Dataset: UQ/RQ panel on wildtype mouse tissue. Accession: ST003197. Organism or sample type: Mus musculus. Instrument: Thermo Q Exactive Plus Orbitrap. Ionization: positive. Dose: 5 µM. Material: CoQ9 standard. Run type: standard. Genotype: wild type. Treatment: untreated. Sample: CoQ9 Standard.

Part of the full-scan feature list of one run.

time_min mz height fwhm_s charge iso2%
1.80 625.394 5.6e4 1 1 -
1.80 669.421 5.0e4 1 1 -
1.80 701.409 4.0e4 5 1 -
1.80 713.446 3.8e4 1 1 -
1.80 817.472 3.1e4 1 - -
1.80 663.455 3.9e5 1 1 14
1.80 647.460 1.7e5 1 1 15
1.80 680.482 7.5e4 1 1 10
1.80 708.507 6.3e4 1 1 -
1.81 628.543 3.5e4 25 - -
1.91 647.460 4.8e4 3 - -
2.14 647.461 4.4e4 4 1 17
2.22 663.455 6.5e5 1 1 12
2.22 647.460 3.5e5 1 1 12
2.22 741.468 1.3e5 1 1 -
2.22 680.481 1.2e5 1 1 -
2.22 708.508 9.6e4 1 1 -
2.22 729.419 3.7e4 3 1 -
2.22 641.367 4.6e4 3 1 17
2.24 685.391 3.7e4 3 - -
2.36 647.460 2.5e5 1 1 13
2.36 741.468 1.9e5 0 1 -
2.36 680.481 1.1e5 1 1 -
2.36 641.367 1.0e5 1 1 15
2.36 685.391 8.6e4 1 - -
2.36 729.419 6.4e4 1 1 -
2.36 625.395 5.8e4 1 1 -
2.36 681.486 5.4e4 2 - -
2.36 669.419 4.4e4 1 1 -
2.36 713.447 3.4e4 1 - -
2.36 663.455 4.1e5 1 1 13
2.36 708.508 9.0e4 1 - -
2.36 701.409 3.6e4 4 1 -
2.45 647.460 4.5e4 4 1 -
2.53 663.455 4.5e5 1 1 12
2.53 647.460 2.2e5 1 1 12
2.53 680.481 7.7e4 1 1 -
2.53 708.506 7.4e4 1 1 12
2.53 741.469 4.6e4 1 1 -
2.54 641.367 5.3e4 5 1 15
2.54 685.391 4.2e4 4 - -
2.54 729.418 3.5e4 4 1 20
2.82 647.460 3.7e4 5 - -
2.97 663.454 5.8e5 1 1 13
2.97 647.460 3.7e5 0 1 12
2.97 741.468 1.5e5 1 - -
2.97 680.481 1.2e5 1 1 -
2.97 708.508 1.2e5 1 1 5
2.97 641.367 7.6e4 3 1 15
2.97 685.393 6.1e4 1 - -
2.97 729.418 5.4e4 1 1 -
2.97 625.394 4.8e4 1 1 -
2.97 669.420 3.6e4 1 1 -
2.97 713.446 3.2e4 1 - -
3.10 647.460 5.2e4 5 - -
3.21 701.410 3.1e4 7 1 20
3.52 663.455 4.0e5 2 1 12
3.52 647.460 1.5e5 2 1 16
3.52 680.482 5.9e4 2 1 -
3.97 647.460 1.0e5 2 1 -
3.98 788.617 6.1e4 23 - -
3.98 686.408 5.9e4 4 - -
3.98 815.711 4.5e4 17 - -
3.98 801.481 4.2e4 23 1 -
3.98 774.452 3.5e4 6 1 -
3.99 760.587 6.8e4 18 1 -
4.01 786.605 6.0e4 21 - -
4.01 758.584 3.3e4 20 - -
4.08 675.678 5.2e5 2 1 12
4.08 796.649 9.5e4 5 1 -
4.08 679.483 3.3e4 6 - -
4.08 605.408 3.1e4 7 - -
4.09 628.197 5.1e5 2 1 43
4.09 775.608 4.2e4 4 - -
4.09 753.633 4.0e4 4 1 -
4.10 812.506 1.2e5 9 1 -
4.11 604.472 5.7e4 2 - -
4.11 840.534 3.3e4 12 1 -
4.12 634.452 7.4e4 43 - -
4.12 610.622 6.7e4 7 1 -
4.14 687.387 3.5e4 9 - -
4.15 641.367 2.8e5 34 1 -
4.15 685.392 2.4e5 17 - -
4.15 620.438 2.3e5 24 1 -
4.15 729.418 1.9e5 25 - -
4.15 773.445 1.5e5 22 1 -
4.15 817.463 9.8e4 23 1 -
4.15 686.406 9.2e4 16 - -
4.15 672.524 7.9e4 18 1 -
4.15 709.500 7.5e4 19 - -
4.15 741.462 5.9e4 6 - -
4.15 644.496 5.8e4 18 1 -
4.15 796.529 5.4e4 3 1 -
4.15 861.488 5.1e4 7 1 -
4.15 753.503 4.5e4 15 1 -
4.15 605.402 4.2e4 18 - -
4.15 619.434 4.0e4 4 - -
4.15 655.382 3.8e4 26 - -
4.15 731.407 3.1e4 18 - -
4.16 870.544 3.0e5 2 1 -
4.16 964.662 1.1e5 2 - -
4.16 628.501 7.9e4 14 1 -
4.16 991.695 6.1e4 3 1 -
4.16 716.553 5.5e4 15 1 -
4.16 614.484 4.7e4 20 - -
4.16 730.557 4.4e4 19 - -
4.16 766.523 4.1e4 36 - -
4.16 744.584 3.7e4 7 - -
4.17 642.511 7.3e4 9 - -
4.17 603.453 5.2e4 7 - -
4.17 686.539 5.0e4 8 - -
4.19 706.519 5.2e4 7 - -
4.19 648.480 4.7e4 7 2 -
4.19 700.554 4.7e4 12 - -
4.19 732.558 3.5e4 9 - -
4.20 677.491 5.4e4 7 - -
4.20 612.504 4.3e4 12 1 -
4.20 656.524 4.0e4 12 - -
4.20 736.044 3.1e4 10 - -
4.20 640.542 3.1e4 10 - -
4.21 670.412 5.3e4 7 - -
4.21 714.437 4.1e4 34 1 -
4.21 643.362 4.0e4 26 - -
4.21 616.466 3.9e4 30 - -
4.22 730.422 7.2e4 26 - -
4.22 856.518 5.9e4 5 1 -
4.22 611.354 4.1e4 31 - -
4.22 935.568 3.5e4 4 - -
4.22 772.623 3.3e4 7 - -
4.22 707.025 3.1e4 13 - -
4.23 603.526 8.9e4 8 - -
4.23 917.719 4.4e4 5 - -
4.23 913.736 3.6e4 6 - -
4.23 818.457 3.6e4 10 - -
4.23 736.528 3.6e4 10 - -
4.23 892.695 3.3e4 4 - -
4.24 702.216 6.0e5 2 1 51
4.24 691.548 1.4e5 2 - -
4.24 607.390 6.4e4 3 1 -
4.25 674.516 4.9e5 2 1 12
4.25 702.543 1.3e5 2 1 -
4.25 649.429 6.0e4 7 - -
4.25 604.526 5.8e4 3 - -
4.25 907.689 5.2e4 3 - -
4.25 735.542 4.5e4 10 - -
4.25 736.539 4.5e4 12 - -
4.25 645.487 3.2e4 4 - -
4.25 794.577 3.2e4 4 - -
4.25 865.678 3.1e4 6 - -
4.27 764.555 4.2e4 12 - -
4.27 793.578 4.2e4 10 2 -
4.27 822.607 3.1e4 12 - -
4.27 765.068 3.1e4 8 - -
4.28 661.512 1.1e5 11 2 -
4.28 632.486 8.9e4 12 2 -
4.28 603.443 6.2e4 5 - -
4.28 603.967 3.7e4 11 - -
4.28 633.497 3.6e4 9 - -
4.28 619.424 3.3e4 3 - -
4.28 643.534 3.1e4 14 - -
4.28 731.552 3.0e4 3 - -
4.29 962.630 8.4e4 4 1 -
4.29 659.509 4.0e4 4 - -
4.29 662.520 4.0e4 11 - -
4.29 732.549 3.9e4 9 1 -
4.30 657.511 3.8e4 24 - -
4.30 879.284 3.5e4 9 - -
4.30 776.584 3.4e4 8 - -
4.30 671.200 3.3e4 4 1 -
4.31 719.550 1.2e5 9 2 -
4.31 690.527 1.2e5 7 2 -
4.31 659.526 3.3e4 7 - -
4.32 698.491 3.4e4 4 - -
4.32 710.486 3.4e4 4 - -
4.33 669.418 1.4e5 63 1 -
4.33 749.071 9.3e4 9 2 -
4.33 677.461 7.7e4 4 - -
4.33 688.523 5.9e4 25 1 -
4.33 673.511 5.7e4 9 - -
4.33 614.479 3.6e4 6 - -
4.33 693.455 3.2e4 8 - -
4.33 615.483 3.1e4 22 - -
4.33 674.504 3.1e4 4 - -
4.34 795.547 3.0e4 7 - -
4.34 924.766 3.0e4 10 - -
4.35 777.591 1.1e5 9 2 -
4.35 695.444 8.8e4 2 - -
4.35 626.397 6.3e4 23 1 -
4.35 920.729 5.5e4 5 - -
4.35 699.407 3.9e4 18 1 -
4.35 726.447 3.1e4 19 - -
4.36 724.506 1.2e5 4 1 -
4.36 696.471 8.9e4 2 - -
4.36 915.705 3.5e4 10 - -
4.37 776.234 3.6e5 3 1 60
4.37 604.449 2.5e5 2 - -
4.37 679.452 2.1e5 3 - -
4.37 748.567 1.2e5 9 - -
4.37 618.424 7.0e4 4 - -
4.37 619.430 6.0e4 7 - -
4.37 630.467 4.8e4 2 1 -
4.37 658.513 4.0e4 10 - -
4.37 660.505 3.6e4 3 - -
4.38 806.607 1.1e5 6 2 -
4.38 809.571 5.0e4 4 - -
4.38 810.557 3.4e4 5 - -
4.39 835.630 7.1e4 6 2 -
4.39 804.620 6.8e4 2 - -
4.39 787.597 4.5e4 17 - -
4.39 672.536 3.8e4 10 - -
4.40 894.721 8.7e4 18 - -
4.40 864.646 5.3e4 9 2 -
4.40 865.683 5.2e4 10 1 -
4.40 632.640 4.9e4 28 - -
4.40 615.591 4.1e4 30 - -
4.40 601.517 3.9e4 25 - -
4.40 693.463 3.6e4 12 - -
4.40 870.740 3.5e4 17 - -
4.40 726.472 3.1e4 4 - -
4.41 704.564 3.2e5 2 - -
4.41 705.578 1.6e5 2 1 -
4.41 951.703 3.6e4 13 - -
4.42 850.606 5.4e4 4 1 -
4.42 698.500 4.5e4 2 - -
4.42 642.517 4.4e4 11 - -
4.42 635.448 4.3e4 7 - -
4.43 805.560 7.8e4 4 - -
4.43 823.582 3.5e4 4 - -
4.43 870.728 3.1e4 4 - -
4.44 700.539 8.7e4 5 1 -
4.45 615.615 3.1e4 7 - -
4.47 922.740 6.6e4 5 - -
4.47 644.502 6.6e4 12 - -
4.47 699.396 3.4e4 20 - -
4.47 796.522 3.3e4 6 - -
4.47 774.438 3.3e4 12 - -
4.47 813.644 3.1e4 7 - -
4.48 837.598 6.3e4 2 - -
4.48 661.547 5.7e4 2 - -
4.48 832.654 5.3e4 4 - -
4.48 815.635 4.3e4 4 1 -
4.48 940.753 3.3e4 18 - -
4.49 714.559 4.5e4 9 1 -
4.49 719.507 3.4e4 4 - -
4.49 886.707 3.1e4 6 - -
4.50 850.253 3.4e5 2 1 72
4.52 740.498 7.0e4 2 - -
4.52 788.599 6.2e4 13 - -
4.52 712.467 6.2e4 2 - -
4.52 717.423 5.3e4 2 - -
4.52 830.640 3.8e4 7 1 -
4.53 658.526 1.5e5 2 - -
4.53 793.549 4.5e4 7 - -
4.53 669.959 4.3e4 2 - -
4.53 714.445 4.0e4 23 - -
4.53 924.771 3.8e4 9 - -
4.53 887.692 3.5e4 12 - -
4.53 750.648 3.3e4 5 - -
4.54 607.393 3.5e5 2 - -
4.54 625.394 2.2e5 57 - -
4.54 685.414 2.2e5 16 - -
4.54 652.451 1.9e5 2 1 -
4.54 614.625 1.5e5 37 - -
4.54 871.731 4.6e4 6 - -
4.54 630.624 4.4e4 26 - -
4.54 927.720 4.0e4 17 - -
4.54 605.406 3.5e4 10 - -
4.55 728.572 9.4e4 2 - -
4.55 733.525 7.1e4 4 - -
4.55 756.600 4.4e4 3 - -
4.55 757.603 3.7e4 10 - -
4.56 631.496 9.9e5 2 1 9
4.56 659.529 4.7e5 3 1 11
4.56 609.425 1.2e5 3 - -
4.56 673.507 1.2e5 2 1 -
4.56 654.473 1.0e5 2 - -
4.56 649.447 8.5e4 4 1 19
4.56 898.767 7.6e4 11 1 -
4.56 715.594 4.5e4 2 - -
4.56 706.627 3.8e4 8 - -
4.57 678.483 1.0e5 8 - -
4.57 866.710 4.6e4 14 - -
4.57 642.504 4.2e4 8 - -
4.57 983.660 3.4e4 2 - -
4.57 656.512 3.2e4 4 - -
4.58 672.544 1.0e5 4 - -
4.58 677.496 1.0e5 2 - -
4.58 693.468 8.3e4 2 1 -
4.58 787.590 3.3e4 14 - -
4.59 618.316 1.9e5 2 1 50
4.59 916.703 1.0e5 3 - -
4.59 888.670 8.8e4 4 1 38
4.59 889.675 8.2e4 45 - -
4.59 670.416 5.6e4 6 - -
4.59 786.610 4.5e4 7 - -
4.59 791.554 4.2e4 16 - -
4.59 857.658 3.8e4 23 - -
4.59 929.687 3.6e4 14 - -
4.59 764.665 3.4e4 6 - -
4.60 692.516 8.9e4 5 - -
4.61 647.461 2.1e5 4 1 -
4.61 961.801 5.6e4 4 - -
4.61 938.738 5.4e4 25 - -
4.61 960.776 4.9e4 3 - -
4.61 632.644 4.4e4 7 - -
4.61 615.623 4.3e4 16 - -
4.61 925.693 4.1e4 22 - -
4.61 610.607 3.8e4 7 1 -
4.61 671.457 3.4e4 5 - -
4.62 686.421 8.7e4 18 - -
4.62 965.718 4.2e4 4 - -
4.62 662.595 4.2e4 6 - -
4.62 969.659 4.0e4 3 - -
4.62 964.710 3.8e4 4 - -
4.62 849.593 3.4e4 7 - -
4.63 817.611 6.3e4 2 1 -
4.63 871.741 4.3e4 17 1 -
4.63 844.646 3.9e4 4 1 -
4.63 719.538 3.1e4 6 - -
4.64 686.557 2.7e5 2 1 -
4.64 697.989 2.4e5 2 2 -
4.64 902.692 1.6e5 3 - -
4.64 691.513 1.5e5 4 - -
4.64 816.621 1.2e5 2 - -
4.64 821.574 9.2e4 3 - -
4.64 800.619 5.5e4 5 - -
4.64 759.487 4.7e4 2 - -
4.65 707.486 1.2e5 4 - -
4.65 669.533 7.5e4 2 - -
4.65 697.486 6.7e4 2 - -
4.65 621.438 6.6e4 5 - -
4.65 805.580 4.7e4 4 - -
4.65 851.600 4.7e4 12 - -
4.65 778.692 3.9e4 4 - -
4.65 777.575 3.3e4 2 - -
4.65 720.640 3.3e4 7 1 -
4.67 921.747 1.1e5 23 1 -
4.67 937.729 1.0e5 23 - -
4.67 868.718 6.3e4 22 - -
4.67 887.688 4.5e4 7 - -
4.67 929.672 4.3e4 13 - -
4.67 715.462 4.1e4 2 - -
4.67 605.415 3.7e4 37 - -
4.68 924.271 8.3e4 3 1 90
4.68 618.563 4.3e4 5 - -
4.68 676.610 3.7e4 4 1 -
4.69 623.386 7.5e5 3 1 -
4.69 696.474 1.2e5 3 - -
4.69 679.453 7.8e4 7 - -
4.69 830.630 4.2e4 5 - -
4.69 649.439 4.2e4 16 1 -
4.70 893.714 2.5e5 132 - -
4.70 798.369 1.5e5 6 1 35
4.70 935.715 1.5e5 13 1 -
4.70 766.378 1.3e5 4 1 -
4.70 920.729 1.1e5 50 - -
4.70 913.722 9.1e4 25 - -
4.70 934.700 8.7e4 45 - -
4.70 931.686 8.0e4 4 - -
4.70 905.664 6.6e4 16 - -
4.70 717.400 5.5e4 2 - -
4.70 766.535 5.3e4 10 - -
4.70 776.580 4.6e4 4 - -
4.70 951.691 4.4e4 5 - -
4.70 796.543 3.9e4 41 - -
4.70 630.620 3.8e4 11 - -
4.71 685.434 8.9e6 4 1 11
4.71 701.408 5.5e6 3 1 17
4.71 736.542 2.6e6 5 1 14
4.71 607.391 2.2e6 3 1 8
4.71 750.522 6.9e5 6 1 23
4.71 807.404 4.7e5 4 1 -
4.71 773.585 4.7e5 3 1 23
4.71 792.602 4.1e5 5 1 21
4.71 762.557 3.6e5 5 1 -
4.71 806.403 3.1e5 4 - -
4.71 916.706 2.3e5 4 - -
4.71 917.708 2.2e5 4 1 -
4.71 975.770 2.1e5 5 1 29
4.71 797.377 2.1e5 5 - -
4.71 722.504 2.0e5 5 1 82
4.71 907.679 1.8e5 26 - -
4.71 663.756 1.4e5 4 1 -
4.71 892.697 1.4e5 15 - -
4.71 906.704 1.2e5 5 - -
4.71 713.441 1.1e5 15 - -
4.71 721.501 1.1e5 4 - -
4.71 722.972 1.1e5 4 - -
4.71 796.377 1.1e5 4 - -
4.71 647.416 1.0e5 3 - -
4.71 712.927 9.1e4 3 - -
4.71 670.412 8.1e4 9 - -
4.71 865.695 6.4e4 10 - -
4.71 817.452 6.3e4 18 - -
4.71 868.706 6.3e4 3 - -
4.71 835.575 6.3e4 7 - -
4.71 706.502 6.2e4 6 - -
4.71 685.190 6.0e4 3 - -
4.71 705.520 5.9e4 6 - -
4.71 899.693 5.9e4 5 - -
